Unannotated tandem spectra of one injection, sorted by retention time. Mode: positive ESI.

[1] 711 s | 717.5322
97.0985 -- 164
130.1593 -- 443
204.1354 -- 152
268.0788 -- 154
356.2241 -- 118
410.8531 -- 120
414.9937 -- 132
429.3090 -- 143
465.3508 -- 123
474.3107 -- 663
474.3608 -- 152
475.3156 -- 182
476.0466 -- 118
476.3329 -- 145
530.3777 -- 999
531.3820 -- 234
577.5387 -- 152
579.5323 -- 120
586.1985 -- 145
586.4373 -- 785
587.4415 -- 506
588.4444 -- 459

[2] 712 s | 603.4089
153.1683 -- 544
157.0823 -- 441
158.1608 -- 475
158.9658 -- 413
175.0335 -- 937
175.9500 -- 386
216.9290 -- 420
217.2014 -- 407
222.1453 -- 448
247.0928 -- 351
260.9691 -- 551
267.1421 -- 413
287.1677 -- 400
336.9846 -- 358
419.2647 -- 462
474.3024 -- 420
475.2487 -- 358
475.3209 -- 482
586.4342 -- 806
601.4672 -- 469
601.5172 -- 599
603.4060 -- 999

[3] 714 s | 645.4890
158.9666 -- 60
175.0333 -- 64
177.0888 -- 93
194.1296 -- 67
216.9235 -- 85
222.1450 -- 67
226.9450 -- 103
235.0651 -- 83
236.9249 -- 71
251.1336 -- 59
357.1434 -- 59
392.9164 -- 71
412.8454 -- 77
438.8799 -- 60
470.3335 -- 71
607.5270 -- 57
608.4187 -- 999
609.4274 -- 62
625.3093 -- 70
626.3536 -- 70
643.3677 -- 60
643.6354 -- 62

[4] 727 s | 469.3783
104.9716 -- 386
107.9644 -- 526
138.9217 -- 260
147.0023 -- 500
158.9644 -- 293
176.0629 -- 553
184.8891 -- 353
196.9961 -- 453
198.9961 -- 360
199.1476 -- 286
204.0701 -- 266
212.2438 -- 360
227.2019 -- 286
243.2861 -- 386
287.1799 -- 999
290.1667 -- 300
311.0998 -- 380
355.0808 -- 280
368.3737 -- 260
401.2635 -- 260
466.2734 -- 260
467.4589 -- 413

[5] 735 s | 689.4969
90.9730 -- 141
133.0845 -- 144
148.0334 -- 132
162.0470 -- 146
176.0687 -- 122
213.0205 -- 134
216.9189 -- 200
226.9494 -- 273
227.9486 -- 137
233.0035 -- 153
240.9814 -- 151
283.2652 -- 177
351.0093 -- 165
352.8938 -- 127
414.9086 -- 120
422.8953 -- 144
577.3700 -- 236
579.3696 -- 127
625.4792 -- 122
647.3817 -- 122
649.4424 -- 137
689.4980 -- 999

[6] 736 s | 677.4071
107.9665 -- 157
109.0972 -- 126
149.1285 -- 143
175.0366 -- 146
192.0609 -- 146
226.9509 -- 194
268.9568 -- 129
271.0030 -- 132
324.8957 -- 129
355.8940 -- 188
382.2448 -- 138
405.8518 -- 146
418.7521 -- 132
444.9945 -- 146
455.1920 -- 138
521.5829 -- 135
527.1364 -- 149
538.5162 -- 138
567.3053 -- 157
646.4284 -- 191
675.4370 -- 163
677.4097 -- 999

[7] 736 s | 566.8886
90.9787 -- 160
94.0012 -- 107
156.9856 -- 149
158.9637 -- 330
161.0188 -- 158
162.9975 -- 170
176.0687 -- 149
184.8892 -- 112
226.9531 -- 999
238.9492 -- 137
259.2188 -- 144
267.1813 -- 177
281.2996 -- 139
282.2817 -- 118
291.9783 -- 132
298.9807 -- 160
310.3095 -- 146
311.2962 -- 190
422.2499 -- 123
525.3933 -- 130
563.9138 -- 109
564.5986 -- 144

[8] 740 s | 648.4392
81.0295 -- 428
105.9334 -- 541
117.0895 -- 541
186.1248 -- 631
206.8942 -- 473
216.1687 -- 428
216.9247 -- 556
220.0558 -- 451
226.9481 -- 879
243.9378 -- 443
273.1839 -- 503
352.2324 -- 511
359.1947 -- 533
369.0610 -- 451
439.2892 -- 488
446.8966 -- 653
496.0705 -- 436
535.4764 -- 436
609.4263 -- 480
610.4229 -- 466
638.4932 -- 518
648.4352 -- 999

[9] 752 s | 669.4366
85.1038 -- 74
158.9653 -- 81
163.0099 -- 57
176.0657 -- 102
197.9708 -- 55
211.0346 -- 59
226.9505 -- 226
239.0901 -- 57
266.8463 -- 53
327.2214 -- 54
336.9242 -- 69
420.8533 -- 56
430.9825 -- 61
450.3019 -- 57
475.1183 -- 55
517.6310 -- 56
546.3665 -- 62
601.5106 -- 53
646.4126 -- 62
647.7375 -- 55
656.3822 -- 56
669.4370 -- 999

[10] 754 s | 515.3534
90.9744 -- 138
120.9930 -- 148
142.9570 -- 145
158.9634 -- 232
175.0387 -- 157
176.0669 -- 302
193.8473 -- 143
226.9560 -- 124
228.2245 -- 120
242.8470 -- 129
243.9497 -- 136
252.8789 -- 185
290.1464 -- 141
311.1309 -- 157
337.6817 -- 166
337.8059 -- 145
375.3268 -- 143
389.3115 -- 157
470.3035 -- 185
480.3453 -- 169
513.4075 -- 270
515.3495 -- 999

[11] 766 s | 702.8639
87.0422 -- 118
158.9681 -- 168
158.9944 -- 125
173.1554 -- 116
175.0373 -- 157
176.0698 -- 148
216.9272 -- 150
226.9500 -- 999
279.9639 -- 127
286.1440 -- 173
296.9549 -- 123
298.0258 -- 120
305.1518 -- 134
322.1714 -- 309
323.1564 -- 141
434.3940 -- 120
439.1635 -- 132
462.2837 -- 218
524.3101 -- 118
546.4028 -- 129
575.4331 -- 120
698.6203 -- 154

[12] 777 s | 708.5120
174.0778 -- 166
226.9560 -- 185
243.9377 -- 152
245.1222 -- 326
312.0931 -- 146
319.0463 -- 164
322.1705 -- 162
351.1551 -- 211
439.2073 -- 142
495.2630 -- 355
496.2671 -- 193
551.3270 -- 673
552.3326 -- 513
554.3486 -- 193
607.3900 -- 829
607.4699 -- 183
608.3890 -- 683
609.4003 -- 244
663.4608 -- 999
664.4615 -- 650
665.4714 -- 224
705.4234 -- 150

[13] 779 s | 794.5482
82.8668 -- 142
87.0478 -- 131
113.0780 -- 167
130.1600 -- 500
131.1628 -- 150
132.1011 -- 263
136.0821 -- 138
164.9193 -- 134
191.1282 -- 134
215.1498 -- 123
290.9127 -- 138
357.2268 -- 146
495.2632 -- 165
521.0295 -- 129
551.3272 -- 669
552.3301 -- 434
607.3901 -- 828
608.3924 -- 417
609.3942 -- 238
663.4548 -- 999
664.4590 -- 348
665.4645 -- 154

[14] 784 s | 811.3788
87.0441 -- 122
112.0466 -- 128
133.0799 -- 108
136.9046 -- 146
139.0670 -- 94
146.1142 -- 114
147.0914 -- 124
149.1091 -- 120
150.1376 -- 130
151.1331 -- 106
152.0803 -- 148
177.1095 -- 166
226.9469 -- 98
508.2264 -- 110
649.4189 -- 110
670.1443 -- 102
684.9794 -- 130
685.4321 -- 999
686.4351 -- 561
699.5773 -- 96
778.9926 -- 102
809.6094 -- 128

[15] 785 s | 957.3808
53.0344 -- 108
87.0454 -- 115
90.9776 -- 123
158.9601 -- 201
186.1231 -- 125
215.1694 -- 87
226.9516 -- 999
293.1638 -- 100
294.9353 -- 155
295.0013 -- 98
297.1323 -- 108
300.1554 -- 102
319.2154 -- 78
449.4619 -- 81
632.2570 -- 87
680.4117 -- 98
685.4275 -- 100
686.4288 -- 170
687.4326 -- 100
703.4557 -- 131
889.3973 -- 72
914.4111 -- 79

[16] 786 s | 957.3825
87.0465 -- 88
90.9746 -- 137
129.0085 -- 87
143.8137 -- 57
158.9633 -- 276
184.8804 -- 50
226.7729 -- 48
226.9491 -- 999
227.9508 -- 52
236.9062 -- 67
250.8813 -- 54
261.1675 -- 46
294.8785 -- 73
294.9374 -- 135
296.8891 -- 48
296.9554 -- 65
346.8531 -- 56
617.8494 -- 62
685.4267 -- 238
685.5086 -- 54
686.4493 -- 96
687.4276 -- 76

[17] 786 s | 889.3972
90.9879 -- 125
116.9727 -- 143
140.0811 -- 143
158.9038 -- 134
158.9613 -- 410
168.1432 -- 143
184.9723 -- 114
200.1187 -- 159
226.9507 -- 999
228.1250 -- 134
229.2734 -- 116
230.1410 -- 278
230.2467 -- 116
231.1434 -- 128
311.9162 -- 110
322.2201 -- 121
630.9632 -- 130
685.4241 -- 105
685.4741 -- 181
686.4440 -- 137
755.4573 -- 107
818.9214 -- 107

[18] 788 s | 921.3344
167.0728 -- 200
226.9471 -- 316
255.1250 -- 167
256.1389 -- 218
257.1348 -- 698
258.2749 -- 171
259.1130 -- 185
259.1514 -- 200
260.1642 -- 519
260.2466 -- 189
261.1751 -- 196
430.9120 -- 178
432.9736 -- 196
446.8113 -- 193
464.2142 -- 174
468.8428 -- 189
478.8474 -- 200
480.8636 -- 254
566.8715 -- 182
685.4377 -- 999
686.4342 -- 694
687.4508 -- 214

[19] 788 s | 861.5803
150.0448 -- 80
159.1070 -- 113
196.1651 -- 73
197.1129 -- 77
197.1658 -- 75
198.1917 -- 75
199.1295 -- 999
200.1346 -- 273
200.1592 -- 106
201.1163 -- 96
203.1308 -- 88
226.9536 -- 91
256.9572 -- 90
377.1349 -- 77
430.9161 -- 95
462.8617 -- 72
489.8942 -- 85
518.9022 -- 129
522.8267 -- 72
685.4322 -- 246
687.4548 -- 73
687.4987 -- 72

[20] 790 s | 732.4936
80.9489 -- 78
158.9648 -- 66
175.9394 -- 65
184.0738 -- 65
184.8927 -- 68
195.0005 -- 68
226.9503 -- 162
366.9630 -- 72
388.8446 -- 101
430.9170 -- 72
444.6672 -- 73
495.2680 -- 77
551.3259 -- 93
608.4099 -- 69
664.4569 -- 81
685.4370 -- 69
686.4351 -- 151
687.4427 -- 999
687.5253 -- 82
688.4464 -- 493
689.4491 -- 255
706.4819 -- 68

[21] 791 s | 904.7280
124.0873 -- 46
129.8840 -- 39
171.0351 -- 35
213.2727 -- 35
226.9520 -- 146
241.1796 -- 46
242.2841 -- 999
243.2858 -- 162
244.2896 -- 48
247.1651 -- 66
362.9297 -- 127
430.9142 -- 112
495.2608 -- 62
498.9040 -- 37
535.7280 -- 33
607.3894 -- 130
608.3862 -- 106
609.3920 -- 70
663.4540 -- 192
664.4569 -- 127
685.4593 -- 42
904.7386 -- 51

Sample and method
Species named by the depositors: Homo sapiens
MS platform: maXis
Preparation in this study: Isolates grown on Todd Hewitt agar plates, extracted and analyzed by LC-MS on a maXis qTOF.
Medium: Todd Hewitt agar
Material: clinical isolate from cystic fibrosis patient
Title: CF Strains Todd Hewitt Agar
